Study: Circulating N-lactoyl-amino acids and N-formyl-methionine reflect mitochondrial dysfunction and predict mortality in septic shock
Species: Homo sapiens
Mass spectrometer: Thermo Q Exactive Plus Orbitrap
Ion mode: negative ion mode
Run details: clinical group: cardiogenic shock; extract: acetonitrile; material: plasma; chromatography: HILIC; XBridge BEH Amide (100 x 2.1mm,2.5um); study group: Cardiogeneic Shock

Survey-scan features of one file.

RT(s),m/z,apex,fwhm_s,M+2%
331,328.901,8.7e4,13,-
331,438.905,8.0e4,8,-
332,283.995,9.2e5,6,-
332,414.008,7.0e5,5,-
332,223.062,6.4e5,6,-
332,342.971,6.2e5,7,-
332,440.948,6.1e5,5,-
332,173.054,6.1e5,7,-
332,417.018,5.9e5,6,-
332,172.012,5.8e5,6,-
332,577.926,5.4e5,7,-
332,582.934,4.6e5,6,-
332,338.929,4.6e5,13,-
332,339.961,3.8e5,5,-
332,511.985,3.5e5,6,-
332,175.012,3.2e5,7,-
332,319.041,3.0e5,3,-
332,191.007,3.0e5,6,-
332,169.002,3.0e5,6,-
332,437.938,2.7e5,6,-
332,277.134,2.7e5,13,-
332,316.031,2.6e5,5,-
332,326.940,2.6e5,6,-
332,170.044,2.5e5,6,-
332,538.925,2.5e5,7,-
332,93.055,2.5e5,6,-
332,675.902,2.5e5,5,-
332,718.847,2.3e5,5,-
332,92.048,2.3e5,6,-
332,219.038,2.2e5,8,-
332,172.002,2.1e5,6,-
332,579.925,2.0e5,5,-
332,170.033,2.0e5,6,-
332,776.890,1.8e5,5,-
332,147.017,1.8e5,7,-
332,620.871,1.4e5,6,-
332,442.946,1.3e5,6,-
332,244.994,1.3e5,7,-
332,582.914,1.3e5,5,-
332,187.997,1.3e5,7,-
332,257.055,1.2e5,7,-
332,344.969,1.1e5,6,-
332,326.005,9.9e4,6,-
332,522.894,8.9e4,6,-
332,636.903,8.2e4,5,-
332,171.139,6.9e4,27,-
333,358.053,3.6e5,6,-
333,263.095,1.8e5,5,-
333,159.973,8.9e4,19,-
333,158.923,7.5e4,17,-
333,453.906,7.1e4,10,-
335,156.927,1.1e6,14,-
335,112.052,9.9e5,14,-
335,231.058,9.6e5,6,-
335,265.995,9.3e5,6,-
335,133.081,8.3e5,6,-
335,363.973,8.2e5,6,-
335,266.055,6.8e5,9,-
335,619.948,6.5e5,6,-
335,211.024,5.6e5,5,-
335,456.030,4.9e5,6,-
335,554.007,2.7e5,5,-
335,397.065,2.5e5,5,-
335,355.043,2.2e5,5,-
335,453.020,2.0e5,5,-
335,757.860,2.0e5,5,-
335,131.059,2.0e5,6,-
335,229.036,2.0e5,5,-
335,717.924,2.0e5,6,-
335,156.961,1.9e5,13,-
335,559.926,1.9e5,6,-
335,212.065,1.7e5,5,-
335,365.970,1.6e5,6,-
335,89.038,1.4e5,7,-
335,259.064,1.3e5,5,-
335,621.946,1.3e5,6,-
335,365.135,1.3e5,6,-
335,219.051,1.3e5,16,-
335,364.032,1.2e5,7,-
335,523.949,1.2e5,5,-
335,267.993,9.2e4,6,-
335,621.925,9.0e4,5,-
335,151.040,6.8e4,20,-
336,91.059,9.4e5,8,-
336,157.057,8.5e5,10,-
336,157.001,4.3e5,14,-
336,461.949,3.3e5,7,-
336,157.012,3.0e5,13,-
336,394.878,2.9e5,17,-
336,256.947,2.8e5,16,-
336,230.019,2.8e5,6,-
336,214.024,2.2e5,7,-
336,160.968,2.0e5,17,-
336,463.929,1.3e5,5,-
336,314.931,1.1e5,12,-
336,199.171,6.3e4,8,-
337,310.126,7.9e5,7,-
337,311.099,3.3e5,6,-
337,139.994,1.5e5,19,-
337,371.119,1.4e5,6,-
